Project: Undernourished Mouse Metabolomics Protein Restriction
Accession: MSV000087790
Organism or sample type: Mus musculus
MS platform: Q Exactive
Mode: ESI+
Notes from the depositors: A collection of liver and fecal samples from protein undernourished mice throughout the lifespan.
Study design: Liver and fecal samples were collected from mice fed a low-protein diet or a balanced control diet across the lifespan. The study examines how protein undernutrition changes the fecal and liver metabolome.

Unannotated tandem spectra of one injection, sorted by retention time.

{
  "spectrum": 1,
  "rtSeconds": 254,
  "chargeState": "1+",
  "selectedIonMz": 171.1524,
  "mass": [55.055, 69.071, 72.046, 83.087, 89.072, 89.941, 93.071, 107.087, 111.082, 125.098, 130.968, 148.979, 153.094, 171.152],
  "height": [26, 10, 89, 31, 81, 13, 13, 10, 32, 18, 9, 15, 7, 100]
}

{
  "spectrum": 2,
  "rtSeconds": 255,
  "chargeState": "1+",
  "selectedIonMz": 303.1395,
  "mass": [86.098, 87.101, 101.114, 143.120, 171.115, 180.105, 198.093, 209.874, 212.110, 229.137, 243.117, 257.132, 285.128, 303.139],
  "height": [31, 6, 4, 18, 9, 5, 3, 3, 5, 32, 7, 100, 16, 36]
}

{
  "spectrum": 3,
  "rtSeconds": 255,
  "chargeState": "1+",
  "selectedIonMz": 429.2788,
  "mass": [56.040, 59.041, 60.046, 70.066, 86.098, 128.109, 133.823, 166.088, 173.132, 229.135, 229.158, 252.157, 351.221, 356.726],
  "height": [3, 3, 3, 100, 16, 4, 3, 3, 11, 4, 75, 3, 4, 3]
}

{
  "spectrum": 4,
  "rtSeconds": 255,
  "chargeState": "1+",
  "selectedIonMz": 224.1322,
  "mass": [58.066, 60.082, 79.056, 91.056, 93.071, 95.051, 103.056, 105.047, 119.051, 121.067, 155.977, 159.972, 165.057, 224.132],
  "height": [14, 9, 25, 20, 72, 5, 3, 3, 7, 25, 3, 3, 38, 100]
}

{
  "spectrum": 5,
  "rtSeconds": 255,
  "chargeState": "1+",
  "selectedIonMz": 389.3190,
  "mass": [61.032, 69.071, 72.082, 86.098, 143.120, 162.115, 185.168, 213.163, 231.173, 263.096, 344.259],
  "height": [3, 7, 48, 100, 3, 3, 32, 38, 5, 2, 10]
}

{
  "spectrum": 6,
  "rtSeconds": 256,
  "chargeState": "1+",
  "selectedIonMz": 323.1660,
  "mass": [81.071, 96.082, 124.078, 136.078, 164.073, 182.084],
  "height": [2, 8, 31, 54, 100, 92]
}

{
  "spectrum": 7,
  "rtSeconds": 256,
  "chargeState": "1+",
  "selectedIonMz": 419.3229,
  "mass": [54.953, 57.071, 71.087, 72.082, 84.082, 85.103, 127.149, 149.026, 175.202, 219.119, 263.119, 312.182],
  "height": [4, 54, 100, 4, 7, 49, 5, 85, 4, 4, 4, 4]
}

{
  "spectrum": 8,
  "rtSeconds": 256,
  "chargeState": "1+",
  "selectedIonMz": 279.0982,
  "mass": [57.071, 81.071, 92.051, 108.046, 123.119, 124.089, 126.094, 149.026, 173.054, 201.050, 204.047, 206.121, 219.061, 279.098],
  "height": [4, 6, 5, 6, 12, 5, 3, 74, 6, 31, 6, 14, 39, 100]
}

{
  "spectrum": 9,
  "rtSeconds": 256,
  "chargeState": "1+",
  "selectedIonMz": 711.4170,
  "mass": [70.066, 86.098, 139.040, 141.104, 157.100, 167.084, 200.143, 229.158, 238.123, 307.133, 465.252, 484.283, 549.390],
  "height": [100, 24, 6, 7, 6, 29, 15, 25, 15, 7, 9, 28, 7]
}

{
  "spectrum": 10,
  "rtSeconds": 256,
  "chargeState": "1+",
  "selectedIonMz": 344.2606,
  "mass": [55.055, 69.071, 72.082, 86.098, 185.168, 213.163, 231.174],
  "height": [2, 5, 43, 100, 45, 36, 7]
}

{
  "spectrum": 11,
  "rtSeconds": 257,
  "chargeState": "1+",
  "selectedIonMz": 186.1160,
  "mass": [55.055, 55.936, 69.035, 81.071, 83.050, 83.087, 90.949, 98.098, 100.969, 109.066, 119.977, 126.093, 168.105, 186.116],
  "height": [11, 4, 10, 4, 3, 21, 2, 3, 2, 7, 4, 100, 4, 29]
}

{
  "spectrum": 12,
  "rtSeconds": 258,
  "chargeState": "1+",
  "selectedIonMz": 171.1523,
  "mass": [55.055, 69.071, 72.046, 83.087, 89.072, 89.941, 93.071, 107.087, 111.082, 125.098, 130.969, 148.979, 153.093, 171.152],
  "height": [32, 11, 92, 37, 100, 12, 16, 15, 41, 29, 9, 12, 8, 89]
}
